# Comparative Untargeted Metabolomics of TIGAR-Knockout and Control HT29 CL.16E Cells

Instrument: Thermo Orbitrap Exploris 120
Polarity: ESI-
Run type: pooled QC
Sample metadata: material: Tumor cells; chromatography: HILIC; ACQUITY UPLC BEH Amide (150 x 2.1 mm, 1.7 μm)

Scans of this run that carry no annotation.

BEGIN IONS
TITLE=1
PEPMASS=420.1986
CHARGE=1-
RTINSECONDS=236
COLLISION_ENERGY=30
420.1980 4
242.7770 3
203.0864 59
202.0788 100
201.0703 6
199.1084 25
101.0243 4
100.0409 4
80.9654 5
71.0927 3
END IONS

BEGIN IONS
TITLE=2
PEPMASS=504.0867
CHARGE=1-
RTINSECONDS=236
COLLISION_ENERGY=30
384.1790 6
307.1357 4
224.0695 4
203.0867 52
202.0788 100
201.0703 3
160.8575 3
126.0565 5
71.0827 3
END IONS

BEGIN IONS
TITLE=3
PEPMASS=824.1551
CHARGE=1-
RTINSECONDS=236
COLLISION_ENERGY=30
487.4072 4
408.6886 3
305.0443 4
269.8438 3
253.0483 4
237.9781 3
208.2134 4
203.0860 57
202.1021 5
202.0788 100
202.0554 8
201.0724 3
98.9324 3
END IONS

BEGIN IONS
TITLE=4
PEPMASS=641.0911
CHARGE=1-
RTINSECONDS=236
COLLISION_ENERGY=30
635.9322 4
594.1393 3
367.0291 7
349.0083 4
339.1973 4
331.0219 5
329.0069 7
328.0225 5
327.0266 34
325.0080 3
309.0413 6
249.0497 13
246.0485 4
227.0662 6
225.0513 5
224.0673 6
203.0859 49
202.0788 100
195.1660 3
183.0768 4
175.0210 5
173.0246 17
155.0149 9
153.0181 6
135.9456 3
133.0120 3
124.0420 3
105.0181 5
96.9925 8
94.9970 41
78.9593 3
END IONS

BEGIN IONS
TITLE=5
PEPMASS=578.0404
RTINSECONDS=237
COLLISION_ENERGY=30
284.1425 3
246.0509 4
203.8975 3
203.0861 46
202.0788 100
201.0704 4
175.8435 3
70.9060 3
65.0947 3
END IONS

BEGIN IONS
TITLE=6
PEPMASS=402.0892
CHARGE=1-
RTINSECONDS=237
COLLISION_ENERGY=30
250.1486 4
203.0861 52
202.0788 100
202.0553 7
201.0699 4
104.1240 3
END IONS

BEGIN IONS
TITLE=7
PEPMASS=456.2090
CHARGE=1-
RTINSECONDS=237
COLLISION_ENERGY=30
320.0475 3
318.0800 3
273.8761 3
203.0860 48
202.1019 6
202.0788 100
201.0718 3
145.0628 4
81.8957 3
END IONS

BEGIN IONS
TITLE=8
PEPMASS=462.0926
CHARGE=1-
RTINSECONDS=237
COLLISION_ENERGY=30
462.0928 11
203.0858 51
202.1019 6
202.0788 100
185.8931 4
END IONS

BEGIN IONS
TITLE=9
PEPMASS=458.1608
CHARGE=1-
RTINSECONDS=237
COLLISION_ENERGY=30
342.1665 3
272.0898 3
234.1320 3
203.0861 51
202.0788 100
201.0710 5
128.0361 6
84.9177 3
END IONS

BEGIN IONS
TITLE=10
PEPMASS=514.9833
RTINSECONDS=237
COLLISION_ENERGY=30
258.0559 12
256.0404 11
225.0693 4
224.0676 83
203.0863 47
202.0788 100
180.0777 28
166.0617 4
155.0287 4
153.0677 4
149.0359 11
119.9054 6
113.0358 6
105.9974 8
END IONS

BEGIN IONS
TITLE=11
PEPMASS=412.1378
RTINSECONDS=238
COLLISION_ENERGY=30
203.0856 49
202.0788 100
202.0555 6
187.0977 15
125.0976 6
END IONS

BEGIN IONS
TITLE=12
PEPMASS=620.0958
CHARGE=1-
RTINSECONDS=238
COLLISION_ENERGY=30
415.2953 3
331.0215 4
327.0256 14
270.7951 3
249.0509 4
203.0867 55
202.1023 7
202.0788 100
142.0947 3
END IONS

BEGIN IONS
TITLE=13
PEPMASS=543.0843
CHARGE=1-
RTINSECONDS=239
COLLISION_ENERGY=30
315.0087 4
283.0366 5
281.0195 3
250.0544 4
249.0495 33
239.8781 3
227.0657 4
203.0866 51
202.1021 5
202.0788 100
END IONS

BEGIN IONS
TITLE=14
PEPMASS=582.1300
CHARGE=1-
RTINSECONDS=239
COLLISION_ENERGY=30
536.2880 3
470.1480 3
249.0499 5
227.0681 4
224.0679 5
203.0861 43
202.0788 100
202.0577 2
201.0710 5
120.9293 3
END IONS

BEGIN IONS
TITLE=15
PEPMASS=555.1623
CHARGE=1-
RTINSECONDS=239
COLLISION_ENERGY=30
369.9297 3
299.2307 3
249.0487 4
227.0682 15
203.0857 52
202.0788 100
202.0552 6
183.0779 4
163.9576 3
155.0817 4
END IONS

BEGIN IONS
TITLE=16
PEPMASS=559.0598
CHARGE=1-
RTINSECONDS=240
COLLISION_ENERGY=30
501.7480 3
496.3220 3
265.0251 6
227.0644 3
203.0863 54
202.0788 100
90.8678 3
68.0985 2
END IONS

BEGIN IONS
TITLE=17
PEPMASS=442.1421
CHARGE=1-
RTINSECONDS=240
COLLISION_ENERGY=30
309.9114 3
283.0854 3
268.1336 5
203.0866 49
202.1021 6
202.0788 100
201.0705 4
162.0942 3
END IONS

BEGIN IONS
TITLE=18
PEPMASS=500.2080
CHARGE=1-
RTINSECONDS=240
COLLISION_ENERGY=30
334.1288 3
329.7645 3
254.0787 5
212.2075 3
203.0864 54
202.0788 100
202.0554 7
201.0722 6
128.0359 5
73.9223 3
END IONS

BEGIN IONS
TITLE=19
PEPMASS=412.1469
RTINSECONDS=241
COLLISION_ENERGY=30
287.9508 3
276.1077 3
203.0858 51
202.0788 100
202.0551 6
201.0707 6
149.0455 13
124.0072 21
96.9484 3
82.9106 3
64.0475 3
55.8977 3
END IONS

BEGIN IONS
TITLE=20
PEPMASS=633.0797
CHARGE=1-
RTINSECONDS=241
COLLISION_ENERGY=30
203.0862 50
202.0788 100
202.0580 2
201.0712 5
201.0261 3
124.0075 23
END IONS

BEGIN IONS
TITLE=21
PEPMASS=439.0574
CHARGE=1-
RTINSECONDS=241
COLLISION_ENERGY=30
227.0699 8
203.0865 56
202.0788 100
201.0707 5
126.0017 4
124.0076 20
END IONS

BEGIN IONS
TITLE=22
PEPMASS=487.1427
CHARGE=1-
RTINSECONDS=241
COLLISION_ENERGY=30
224.0679 4
203.0868 41
202.0788 100
201.0730 4
124.0075 94
END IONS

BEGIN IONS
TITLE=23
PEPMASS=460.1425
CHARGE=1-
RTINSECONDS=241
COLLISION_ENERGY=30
203.0864 47
202.9788 3
202.0788 88
201.0728 4
186.9351 3
124.0075 100
84.9619 3
END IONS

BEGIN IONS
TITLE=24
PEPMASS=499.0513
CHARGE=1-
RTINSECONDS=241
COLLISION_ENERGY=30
249.0216 12
203.0859 3
202.0788 5
125.0106 1
124.0072 100
END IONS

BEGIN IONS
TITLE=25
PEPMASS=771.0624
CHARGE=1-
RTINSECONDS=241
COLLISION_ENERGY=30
396.0060 2
272.0060 4
271.0038 100
261.0536 1
203.0864 10
202.0788 25
124.0072 9
END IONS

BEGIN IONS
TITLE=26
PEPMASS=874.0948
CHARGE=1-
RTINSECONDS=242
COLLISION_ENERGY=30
499.0504 2
374.0357 4
250.0241 3
249.0218 100
203.0862 1
202.0788 2
124.0073 15
END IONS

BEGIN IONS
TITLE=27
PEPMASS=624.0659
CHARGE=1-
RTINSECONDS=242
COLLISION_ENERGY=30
250.0240 3
249.0217 65
203.0865 9
202.0788 17
125.0106 1
124.0072 100
79.9577 1
END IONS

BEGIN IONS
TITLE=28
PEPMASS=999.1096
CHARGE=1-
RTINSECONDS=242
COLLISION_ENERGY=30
624.0667 2
499.0501 8
374.0364 16
250.0243 3
249.0220 100
203.0863 5
202.0788 11
124.0074 11
END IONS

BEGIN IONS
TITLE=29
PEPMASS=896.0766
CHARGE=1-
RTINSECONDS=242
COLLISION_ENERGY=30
396.0163 4
272.0064 3
271.0038 100
203.0860 11
202.0788 23
124.0071 4
END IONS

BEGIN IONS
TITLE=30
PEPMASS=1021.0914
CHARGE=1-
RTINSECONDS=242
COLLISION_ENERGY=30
543.0143 2
521.1035 4
521.0295 3
397.0180 1
396.0171 21
272.0060 3
271.0038 100
261.0543 1
249.0219 2
203.0863 2
202.0788 4
124.0073 6
END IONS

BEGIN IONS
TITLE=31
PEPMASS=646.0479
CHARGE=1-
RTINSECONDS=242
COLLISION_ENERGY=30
547.9126 2
521.0974 2
272.0059 3
271.0039 100
261.0555 21
259.0404 8
227.0675 19
203.0859 31
202.1020 4
202.0788 61
183.0777 7
129.1098 2
124.0073 29
105.9967 3
END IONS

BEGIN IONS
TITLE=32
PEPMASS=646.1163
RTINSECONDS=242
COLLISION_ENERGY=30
521.1002 1
396.0087 1
272.0063 4
271.0041 100
262.0567 2
261.0552 21
260.0430 1
259.0393 9
228.0708 2
227.0675 20
203.0858 5
202.0788 9
183.0777 6
155.0821 2
124.0075 28
105.9969 2
END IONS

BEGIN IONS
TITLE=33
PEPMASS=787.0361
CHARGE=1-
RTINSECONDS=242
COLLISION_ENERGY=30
354.7494 3
287.9795 3
286.9777 84
216.1649 3
203.0866 39
202.0788 100
201.0715 4
183.8514 3
164.8320 3
128.0159 3
124.0075 24
105.0381 3
END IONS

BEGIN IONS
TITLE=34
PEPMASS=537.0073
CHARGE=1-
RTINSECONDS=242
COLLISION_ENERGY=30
286.9783 18
203.0866 61
202.1020 6
202.0788 100
201.0714 7
181.7826 3
124.0075 86
END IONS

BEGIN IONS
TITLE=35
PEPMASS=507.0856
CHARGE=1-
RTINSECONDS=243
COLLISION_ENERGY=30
504.4044 3
294.2599 3
271.0578 3
227.0679 9
213.0524 6
203.0867 47
202.1022 6
202.0788 100
202.0552 7
183.0784 9
124.0072 29
113.0352 8
58.0591 3
END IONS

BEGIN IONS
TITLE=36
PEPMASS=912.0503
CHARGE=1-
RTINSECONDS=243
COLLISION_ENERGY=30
890.2429 3
740.8565 3
286.9778 93
249.0231 4
203.0858 42
202.1018 5
202.0788 100
201.0713 4
124.0084 12
END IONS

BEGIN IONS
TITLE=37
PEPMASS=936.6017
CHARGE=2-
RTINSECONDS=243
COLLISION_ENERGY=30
1808.0380 4
749.0814 20
628.5114 4
626.0558 7
625.0689 5
624.0640 50
614.9893 4
501.0536 6
500.0571 5
499.0517 50
484.0708 5
374.0381 5
309.0408 8
271.0054 6
249.0224 20
247.4491 4
245.1147 4
203.0865 50
202.0788 100
END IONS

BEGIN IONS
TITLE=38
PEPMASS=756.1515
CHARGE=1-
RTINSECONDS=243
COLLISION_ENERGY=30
395.1302 3
369.9790 3
339.3208 3
325.2171 3
318.0176 3
250.2865 3
249.0235 11
203.0864 48
202.1017 5
202.0788 100
201.0702 4
124.0076 28
END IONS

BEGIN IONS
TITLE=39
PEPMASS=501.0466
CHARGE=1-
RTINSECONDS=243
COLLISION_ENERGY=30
251.0176 3
249.0220 6
203.0864 26
202.0788 48
201.0711 2
171.1461 2
140.0746 2
126.0027 24
125.0100 5
124.0073 100
74.0188 2
END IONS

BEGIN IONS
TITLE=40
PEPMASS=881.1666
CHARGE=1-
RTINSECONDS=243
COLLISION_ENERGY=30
251.0190 5
249.0233 12
232.2172 3
203.0859 53
202.1014 6
202.0788 100
124.0080 12
97.8850 3
END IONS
